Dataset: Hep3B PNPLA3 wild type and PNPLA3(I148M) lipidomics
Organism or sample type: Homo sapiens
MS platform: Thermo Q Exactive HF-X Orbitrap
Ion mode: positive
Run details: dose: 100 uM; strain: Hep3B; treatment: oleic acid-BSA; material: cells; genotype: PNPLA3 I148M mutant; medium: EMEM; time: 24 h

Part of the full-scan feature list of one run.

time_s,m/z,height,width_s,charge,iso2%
679,302.7950,9.5e5,6,-,-
680,1506.0527,7.1e6,5,1,55
680,1574.1159,4.0e6,10,1,58
680,692.5127,2.8e6,5,-,-
680,758.4652,2.6e6,23,-,-
680,506.4931,1.5e6,8,-,-
681,551.5038,1.5e6,10,-,-
681,653.5503,4.2e6,5,1,-
681,1528.0561,3.1e6,9,-,-
681,1627.0803,2.9e6,6,1,91
681,913.5793,1.4e6,3,-,-
682,1645.1249,6.2e6,8,1,62
682,930.6062,5.4e6,7,1,-
682,752.5007,4.6e6,21,-,-
682,909.5455,4.3e6,8,1,-
682,1649.0843,2.0e6,5,1,-
682,1619.1091,1.7e6,4,-,-
682,802.6061,1.7e6,23,-,-
683,860.6159,1.2e6,4,-,-
684,1529.0604,2.7e6,11,-,-
684,1774.1210,2.5e6,5,1,-
684,766.4321,2.0e6,5,-,-
684,779.5423,1.3e6,3,-,-
685,772.7764,2.7e6,10,-,-
685,760.3733,2.7e6,10,-,-
685,341.3048,2.0e6,6,-,-
685,773.7935,1.7e6,7,-,-
685,302.7889,1.1e6,21,-,-
686,736.5855,1.5e6,9,-,-
687,1675.0959,2.3e6,9,1,51
687,1672.1468,2.0e6,9,-,-
687,778.5382,1.6e6,10,-,-
687,758.9496,1.3e6,7,-,-
688,1550.1173,7.1e6,8,1,52
688,1554.0693,5.0e6,6,1,70
688,1482.0534,3.1e6,8,1,-
688,753.4905,2.2e6,9,-,-
688,764.7105,4.3e6,22,-,-
688,850.5592,2.7e6,14,1,-
688,750.5353,2.5e6,6,-,-
688,1558.0862,2.3e6,8,1,-
688,1507.0874,2.2e6,6,-,-
688,628.5066,8.8e5,4,-,-
689,575.5029,4.9e6,12,1,-
690,810.5253,2.0e6,10,1,-
690,1572.1162,1.7e6,8,1,-
690,1593.1635,1.5e6,20,-,-
690,815.3476,5.4e5,7,-,-
691,1546.1014,1.8e6,9,1,-
691,796.5242,1.6e6,25,-,-
691,1577.1279,1.5e6,8,-,-
691,1475.0877,1.5e6,12,1,-
691,758.6947,1.2e6,5,-,-
691,1580.0872,9.3e5,4,1,-
691,720.5943,7.8e5,8,-,-
692,651.5348,3.1e6,6,1,-
692,687.6302,1.1e6,14,-,-
692,717.6270,9.0e5,8,-,-
692,758.4186,8.1e5,7,-,-
693,1568.1631,5.7e6,11,1,41
693,716.5498,1.4e6,8,-,-
693,739.5711,1.2e6,13,-,-
693,784.1838,1.2e6,11,-,-
694,781.5548,5.7e6,20,-,-
694,784.4998,5.0e6,14,1,-
694,784.6510,4.6e6,11,-,-
694,731.6050,4.4e6,11,1,-
694,791.0476,4.1e6,11,-,-
694,778.1992,4.0e6,10,-,-
694,790.5794,2.5e6,11,-,-
694,822.5407,2.4e6,12,1,-
694,779.1896,2.1e6,9,-,-
694,792.0650,1.9e6,10,-,-
694,738.5041,1.6e6,8,-,-
694,777.5495,1.6e6,13,-,-
694,282.2787,1.3e6,11,-,-
694,1448.0421,1.2e6,6,-,-
694,538.5191,9.8e5,4,-,-
694,784.9848,8.9e5,13,-,-
694,707.4918,8.2e5,6,-,-
694,739.6507,7.6e5,6,-,-
695,723.5100,3.7e6,14,1,-
695,770.5700,3.5e6,15,1,-
695,797.5301,3.0e6,10,-,-
695,880.5898,2.7e6,6,1,-
695,863.5632,1.5e6,6,-,-
695,1560.1275,1.5e6,6,-,-
695,684.6102,6.3e5,5,-,-
695,468.3886,6.0e5,10,-,-
696,816.5904,2.8e6,12,1,-
696,1530.0688,2.0e6,24,-,-
696,1534.1033,1.1e6,11,1,-
696,1588.0895,1.1e6,5,-,-
696,1563.0886,1.1e6,8,1,-
696,615.4863,7.2e5,9,-,-
696,1520.0870,6.5e5,9,-,-
697,1527.1189,3.9e6,10,1,-
697,1501.1018,3.7e6,13,-,-
697,834.5264,1.8e6,11,1,-
697,828.6231,1.7e6,5,-,-
697,1596.1212,1.6e6,4,1,-
697,718.6451,8.1e5,4,-,-
697,748.4937,7.6e5,5,-,-
697,1578.0726,7.0e5,5,-,-
697,703.5408,6.6e5,12,-,-
697,1503.1117,5.5e5,7,-,-
698,798.5312,1.5e6,8,-,-
698,339.2892,1.3e6,19,-,-
698,564.5344,1.1e6,7,-,-
698,1458.0529,9.0e5,8,1,-
698,666.6023,8.8e5,8,-,-
699,764.5234,6.4e6,8,1,-
699,1555.0762,4.1e6,6,1,21
699,1484.0664,3.7e6,5,1,56
699,1533.1054,1.6e6,11,-,-
699,1531.0760,1.4e6,10,-,-
699,846.6003,1.3e6,10,-,-
699,1504.0539,1.2e6,12,1,-
699,831.5705,9.7e5,14,-,-
699,745.6559,9.4e5,12,-,-
699,762.4871,7.0e5,9,-,-
700,656.5239,2.0e6,9,1,-
700,1502.1067,1.8e6,12,-,-
700,1508.0793,1.4e6,19,1,65
700,666.6582,9.6e5,12,-,-
700,1580.0854,9.4e5,6,-,-
701,802.5585,3.2e6,13,-,-
701,770.5079,1.1e6,10,-,-
701,728.5223,1.0e6,13,-,-
701,302.7943,6.6e5,38,-,-
702,653.5494,1.3e6,11,-,-
702,1462.0822,8.2e5,6,-,-
702,496.4202,6.5e5,7,-,-
703,803.5622,1.4e6,17,-,-
703,762.5730,6.5e5,7,-,-
704,1495.1444,2.1e6,8,1,55
704,1473.1586,1.7e6,8,1,-
705,804.5532,3.8e6,10,1,-
705,1511.1762,3.5e6,10,1,38
705,690.5418,2.7e6,12,1,-
705,892.5888,1.2e6,7,-,-
705,1509.2323,1.2e6,7,-,-
705,1487.1670,7.1e5,4,-,-
705,672.5243,6.4e5,10,-,-
706,1534.1548,6.3e5,4,-,-
707,1506.2200,7.4e6,9,1,-
707,688.5199,9.5e5,56,-,-
707,764.6012,9.1e5,8,2,-
708,1537.1920,3.7e6,12,1,54
708,791.5721,3.2e6,16,-,-
708,797.6506,1.5e6,13,1,-
708,615.5338,1.2e6,6,-,-
708,755.5773,9.1e5,6,-,-
709,1531.1492,2.1e6,13,1,-
709,1529.2031,6.3e5,4,-,-
710,1499.1750,4.9e6,11,1,35
710,826.5590,4.7e6,15,1,16
710,757.6252,3.3e6,13,-,-
710,751.5997,1.9e6,14,-,-
710,682.5396,1.5e6,11,1,-
710,753.2348,1.2e6,7,2,-
710,1485.1609,1.1e6,12,1,-
710,690.5096,7.8e5,6,-,-
710,759.7015,3.0e6,12,-,-
710,214.4777,2.1e6,24,-,-
710,1504.1320,1.3e6,15,1,-
710,760.7157,1.3e6,13,-,-
710,1522.1607,1.1e6,20,-,-
710,843.5824,9.0e5,9,-,-
710,1494.1366,7.4e5,6,-,-
710,1561.1866,7.3e5,13,1,-
711,753.6758,4.9e6,12,-,-
711,740.6383,1.2e6,16,-,-
711,748.5353,6.8e5,14,-,-
711,890.5835,6.5e5,4,-,-
712,1052.7086,4.8e6,8,1,29
712,753.4866,1.5e6,13,-,-
712,754.0052,1.0e6,7,-,-
712,1554.1453,7.3e5,6,-,-
713,860.6164,2.7e6,18,1,-
713,852.5733,1.3e6,18,-,-
713,831.5699,9.1e5,18,-,-
713,1069.7368,8.0e5,6,-,-
713,1490.1095,6.1e5,9,-,-
713,615.4865,5.8e5,6,-,-
714,784.5177,1.9e6,5,-,-
714,1530.1475,1.7e6,11,-,-
714,1074.6903,6.9e5,4,-,-
715,570.5468,1.9e6,8,1,-
715,743.6047,1.5e6,16,-,-
715,710.5597,1.3e6,7,-,-
715,1492.1302,1.1e6,11,1,-
715,1526.1987,9.1e5,9,-,-
715,1497.1520,9.0e5,8,-,-
715,1488.0984,8.8e5,14,-,-
715,1464.1742,7.9e5,4,-,-
715,817.3897,4.9e5,22,-,-
716,601.5183,2.7e6,11,-,-
716,794.5970,1.5e6,5,-,-
716,1563.2049,1.2e6,11,1,-
